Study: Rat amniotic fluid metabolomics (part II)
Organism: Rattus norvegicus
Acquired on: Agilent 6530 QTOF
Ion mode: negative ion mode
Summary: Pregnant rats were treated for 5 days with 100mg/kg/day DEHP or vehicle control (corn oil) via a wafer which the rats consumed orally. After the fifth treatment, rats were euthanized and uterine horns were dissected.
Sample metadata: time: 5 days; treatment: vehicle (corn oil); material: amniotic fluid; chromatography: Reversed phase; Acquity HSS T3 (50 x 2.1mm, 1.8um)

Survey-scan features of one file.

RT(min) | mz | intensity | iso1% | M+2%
13.27 | 300.902 | 1.1e3 | - | -
13.28 | 235.927 | 1.1e3 | - | -
13.31 | 170.870 | 8.6e2 | - | -
13.32 | 300.902 | 9.9e2 | - | -
13.33 | 269.175 | 2.2e3 | - | -
13.33 | 190.928 | 2.0e3 | - | -
13.33 | 239.905 | 8.3e2 | - | -
13.34 | 232.916 | 2.0e3 | - | -
13.35 | 223.097 | 3.4e3 | - | -
13.35 | 230.956 | 1.1e3 | - | -
13.36 | 238.929 | 8.4e2 | - | -
13.37 | 377.123 | 8.8e2 | - | -
13.39 | 136.863 | 8.5e2 | - | -
13.41 | 217.863 | 8.4e2 | - | -
13.43 | 225.065 | 1.1e3 | - | -
13.43 | 239.905 | 9.9e2 | - | -
13.43 | 221.844 | 8.9e2 | - | -
13.45 | 134.866 | 1.9e3 | - | -
13.46 | 221.841 | 8.8e2 | - | -
13.48 | 146.938 | 1.3e3 | - | -
13.48 | 257.816 | 1.0e3 | - | -
13.50 | 170.942 | 1.0e3 | - | -
13.50 | 217.864 | 8.8e2 | - | -
13.52 | 345.146 | 3.1e3 | 20 | -
13.53 | 381.123 | 3.5e3 | 21 | 39
13.54 | 207.051 | 9.6e2 | - | -
13.56 | 943.997 | 1.5e3 | 73 | -
13.56 | 215.870 | 1.0e3 | - | -
13.56 | 283.264 | 8.5e2 | - | -
13.57 | 219.847 | 1.4e3 | - | -
13.57 | 185.118 | 1.0e3 | - | -
13.57 | 178.974 | 1.5e3 | - | -
13.60 | 224.564 | 1.1e3 | - | -
13.60 | 187.133 | 9.0e2 | - | -
13.61 | 238.931 | 9.4e2 | - | -
13.62 | 158.977 | 8.3e2 | - | -
13.65 | 230.954 | 9.1e2 | - | -
13.67 | 104.954 | 1.4e3 | - | -
13.67 | 265.851 | 1.4e3 | - | -
13.72 | 117.929 | 8.3e2 | - | -
13.73 | 225.064 | 1.2e3 | - | -
13.73 | 221.843 | 1.1e3 | - | -
13.77 | 158.977 | 8.2e2 | - | -
13.79 | 207.931 | 1.8e3 | - | -
13.80 | 238.078 | 1.4e3 | - | -
13.80 | 146.937 | 1.2e3 | - | -
13.81 | 217.866 | 1.0e3 | - | -
13.82 | 372.901 | 1.2e3 | - | -
13.82 | 256.954 | 8.8e2 | - | -
13.83 | 134.867 | 1.9e3 | - | -
13.84 | 178.972 | 1.4e3 | - | -
13.85 | 201.888 | 9.0e2 | - | -
13.86 | 224.562 | 9.0e2 | - | -
13.90 | 982.987 | 1.1e3 | - | -
13.92 | 225.064 | 1.3e3 | - | -
13.92 | 176.958 | 8.1e2 | - | -
13.94 | 258.054 | 8.3e2 | - | -
13.97 | 381.122 | 2.9e3 | 28 | 36
13.97 | 345.146 | 2.6e3 | 18 | -
14.00 | 219.847 | 1.4e3 | - | -
14.01 | 224.562 | 1.1e3 | - | -
14.05 | 192.928 | 8.6e2 | - | -
14.07 | 173.927 | 8.6e2 | - | -
14.12 | 219.850 | 1.3e3 | - | -
14.12 | 217.866 | 1.1e3 | - | -
14.12 | 221.843 | 8.9e2 | - | -
14.13 | 207.930 | 1.4e3 | - | -
14.15 | 233.080 | 9.9e2 | - | -
14.16 | 368.884 | 8.8e2 | - | -
14.17 | 230.958 | 9.7e2 | - | -
14.19 | 207.931 | 1.5e3 | - | -
14.19 | 239.904 | 9.2e2 | - | -
14.20 | 251.127 | 8.2e2 | - | -
14.22 | 389.196 | 3.4e3 | 26 | -
14.22 | 228.159 | 1.4e3 | - | -
14.23 | 379.168 | 3.5e3 | 35 | 43
14.23 | 104.953 | 1.1e3 | - | -
14.25 | 267.030 | 1.3e3 | - | -
14.26 | 205.842 | 1.1e3 | - | -
14.26 | 283.263 | 9.0e2 | - | -
14.26 | 146.936 | 8.5e2 | - | -
14.27 | 238.079 | 1.4e3 | - | -
14.27 | 238.932 | 8.6e2 | - | -
14.27 | 267.848 | 1.0e3 | - | -
14.29 | 161.045 | 9.1e2 | - | -
14.30 | 173.119 | 1.1e3 | - | -
14.33 | 178.974 | 1.7e3 | - | -
14.34 | 225.066 | 1.6e3 | - | -
14.34 | 113.989 | 8.4e2 | - | -
14.36 | 175.959 | 1.2e3 | - | -
14.36 | 187.133 | 9.9e2 | - | -
14.37 | 256.955 | 8.1e2 | - | -
14.39 | 163.897 | 1.0e3 | - | -
14.39 | 211.916 | 8.4e2 | - | -
14.40 | 238.076 | 1.2e3 | - | -
14.40 | 136.862 | 1.2e3 | - | -
14.41 | 306.922 | 9.0e2 | - | -
14.42 | 230.955 | 1.2e3 | - | -
14.42 | 368.889 | 9.4e2 | - | -
14.43 | 347.186 | 2.1e3 | - | -
